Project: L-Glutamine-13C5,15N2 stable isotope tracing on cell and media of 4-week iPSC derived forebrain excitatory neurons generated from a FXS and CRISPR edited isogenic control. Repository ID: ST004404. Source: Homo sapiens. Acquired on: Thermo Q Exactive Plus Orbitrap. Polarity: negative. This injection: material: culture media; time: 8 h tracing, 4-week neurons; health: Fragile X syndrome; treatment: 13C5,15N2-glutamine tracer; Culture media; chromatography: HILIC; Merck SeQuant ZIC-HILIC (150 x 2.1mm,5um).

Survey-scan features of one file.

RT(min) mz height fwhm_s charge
1.90 774.544 1.6e5 16 -
1.90 423.421 1.3e5 9 -
1.91 333.171 4.4e5 7 1
1.91 418.777 4.0e5 6 2
1.91 393.769 2.2e5 8 -
1.91 401.233 1.2e5 9 -
1.93 766.543 8.7e5 27 -
1.93 750.546 8.4e5 28 -
1.93 279.161 7.4e5 10 -
1.93 764.525 5.0e5 21 -
1.93 255.222 4.7e5 11 -
1.93 749.534 3.8e5 20 -
1.93 404.761 3.4e5 7 2
1.93 776.563 2.8e5 21 1
1.93 367.358 2.8e5 9 1
1.93 723.519 2.7e5 21 -
1.93 738.510 2.2e5 16 -
1.93 758.499 2.2e5 11 -
1.93 409.406 1.8e5 9 1
1.93 431.200 1.8e5 7 -
1.93 881.520 1.4e5 7 1
1.93 369.301 5.0e5 10 1
1.93 564.345 2.5e5 8 1
1.93 479.375 2.3e5 10 1
1.93 697.292 2.3e5 9 1
1.93 392.761 1.9e5 9 2
1.93 561.454 1.7e5 11 -
1.93 323.296 1.3e5 9 -
1.93 565.449 1.2e5 12 1
1.95 314.247 2.0e5 6 -
1.95 312.291 1.9e5 13 -
1.95 353.199 1.9e5 11 -
1.95 70.816 1.8e5 10 -
1.95 341.306 1.5e5 10 -
1.95 339.291 1.5e5 11 -
1.95 307.158 1.4e5 9 -
1.95 451.453 1.4e5 11 -
1.95 580.340 1.4e5 10 -
1.95 746.513 1.2e5 9 -
1.95 286.215 1.2e5 6 -
1.96 543.443 2.7e5 12 -
1.96 562.521 1.8e5 12 1
1.96 273.150 1.6e5 11 -
1.96 280.164 1.4e5 9 -
1.98 748.530 7.6e5 20 -
1.98 269.249 6.6e5 11 1
1.98 767.545 5.1e5 20 1
1.98 429.374 4.4e5 14 1
1.98 412.180 3.8e5 10 1
1.98 279.233 3.3e5 21 1
1.98 536.506 3.2e5 11 1
1.98 752.561 3.1e5 33 1
1.98 149.009 3.1e5 27 -
1.98 297.047 3.0e5 16 -
1.98 473.400 2.8e5 11 1
1.98 765.530 2.7e5 11 -
1.98 166.040 2.4e5 27 -
1.98 388.156 2.4e5 10 1
1.98 283.111 2.2e5 10 -
1.98 714.510 2.2e5 21 1
1.98 240.059 2.1e5 14 -
1.98 724.529 1.7e5 21 -
1.98 167.037 1.5e5 28 -
1.98 743.544 1.4e5 27 -
1.98 251.202 1.4e5 13 -
1.98 697.482 1.3e5 19 1
1.98 313.275 1.3e5 12 -
1.98 269.131 8.8e5 9 1
1.98 447.135 8.6e5 10 1
1.98 299.259 5.6e5 10 1
1.98 307.192 1.9e5 9 -
1.98 565.540 1.8e5 10 1
1.98 228.089 1.5e5 13 -
1.98 225.089 1.5e5 9 -
1.98 295.228 1.4e5 12 -
1.98 305.249 1.4e5 31 -
2.00 313.079 8.3e5 17 1
2.00 297.244 6.5e5 10 1
2.00 722.515 6.3e5 20 -
2.00 790.524 5.9e5 17 1
2.00 239.202 5.6e5 10 1
2.00 846.588 4.6e5 26 -
2.00 842.556 3.9e5 18 1
2.00 751.550 3.9e5 27 -
2.00 844.572 3.6e5 20 1
2.00 252.074 3.5e5 7 -
2.00 716.525 3.2e5 31 -
2.00 868.573 2.9e5 17 1
2.00 311.223 2.6e5 10 -
2.00 291.160 2.5e5 13 -
2.00 337.331 2.5e5 10 -
2.00 283.138 2.4e5 17 -
2.00 243.116 2.4e5 9 -
2.00 870.588 2.4e5 23 1
2.00 257.212 2.2e5 14 -
2.00 699.497 2.0e5 23 -
2.00 740.525 1.5e5 24 -
2.00 254.221 1.5e5 43 -
2.00 285.134 1.5e5 28 -
2.00 301.129 1.4e5 12 -
2.00 269.213 9.4e5 11 1
2.00 671.467 5.2e5 16 -
2.00 233.155 3.8e5 14 1
2.00 224.027 1.5e5 14 -
2.02 225.186 2.8e5 10 -
2.02 287.106 2.8e5 9 -
2.02 275.166 2.3e5 10 -
2.02 646.455 1.8e5 21 -
2.02 267.233 1.7e5 14 -
2.02 872.601 1.5e5 17 -
2.02 647.467 1.4e5 31 1
2.03 249.186 4.1e5 9 -
2.03 313.239 2.0e5 16 -
2.03 299.142 2.0e5 10 -
2.03 669.451 1.7e5 11 1
2.05 336.328 8.0e5 13 -
2.05 253.218 7.1e5 44 -
2.05 794.554 6.9e5 28 1
2.05 239.129 5.9e5 15 1
2.05 251.166 5.3e5 11 1
2.05 375.249 5.3e5 10 1
2.05 564.537 4.3e5 14 -
2.05 816.540 3.3e5 16 1
2.05 255.197 3.2e5 10 -
2.05 380.154 3.1e5 8 -
2.05 742.541 3.0e5 28 -
2.05 295.155 2.6e5 13 -
2.05 239.165 2.1e5 11 -
2.05 263.166 1.9e5 14 -
2.05 282.281 1.8e5 13 -
2.05 299.202 1.6e5 10 -
2.05 255.100 1.4e5 13 -
2.05 325.202 1.3e5 10 -
2.05 331.265 1.2e5 26 -
2.05 271.228 9.5e5 10 1
2.05 385.179 3.9e5 9 1
2.05 309.171 2.9e5 14 1
2.05 355.168 2.6e5 10 1
2.05 558.321 1.7e5 10 1
2.05 311.150 1.3e5 14 -
2.07 283.156 8.2e5 12 1
2.07 197.154 6.0e5 13 -
2.07 195.139 5.6e5 14 -
2.07 221.155 4.5e5 21 1
2.07 645.451 4.3e5 18 -
2.07 398.165 3.3e5 7 1
2.07 241.181 2.4e5 11 -
2.07 283.192 2.1e5 10 -
2.07 700.530 1.8e5 39 -
2.07 251.111 1.6e5 9 -
2.07 219.139 1.5e5 9 -
2.07 717.529 1.4e5 28 -
2.07 265.108 8.7e5 10 1
2.07 318.117 4.6e5 10 1
2.07 385.166 4.1e5 10 1
2.07 556.305 4.0e5 11 1
2.07 336.128 3.7e5 10 1
2.07 281.140 3.6e5 10 1
2.07 672.471 2.0e5 23 -
2.07 353.049 1.5e5 11 -
2.07 643.436 1.4e5 18 -
2.07 554.290 1.3e5 11 -
2.09 528.274 5.0e5 10 1
2.09 183.138 3.4e5 11 -
2.09 285.207 2.6e5 10 -
2.09 263.129 1.9e5 10 -
2.09 233.118 1.6e5 13 -
2.09 315.254 1.2e5 13 -
2.10 255.124 2.1e5 18 -
2.10 255.160 2.0e5 14 -
2.10 227.165 1.9e5 14 -
2.10 506.290 1.3e5 11 -
2.12 401.161 6.7e5 10 1
2.12 236.142 2.5e5 11 -
2.12 847.591 2.3e5 23 1
2.12 173.046 2.3e5 9 -
2.12 149.046 2.2e5 9 -
2.12 241.144 2.2e5 25 -
2.12 187.062 1.9e5 9 -
2.12 173.083 1.9e5 14 -
2.12 764.565 1.7e5 20 -
2.12 297.171 1.4e5 14 -
2.12 190.073 1.2e5 9 -
2.12 205.123 1.2e5 6 -
2.12 217.123 1.2e5 10 -
2.12 271.156 1.2e5 19 -
2.12 251.129 4.0e5 14 -
2.12 329.161 1.3e5 14 -
2.14 267.161 7.1e5 11 1
2.14 673.482 5.2e5 26 1
2.14 236.078 3.6e5 7 -
2.14 188.111 3.2e5 10 -
2.14 169.123 2.8e5 14 -
2.14 303.233 2.6e5 31 -
2.14 215.129 2.3e5 21 -
2.14 167.143 2.2e5 11 -
2.14 370.170 2.1e5 10 -
2.14 616.472 2.0e5 24 -
2.14 281.176 1.6e5 14 -
2.14 243.196 1.6e5 14 -
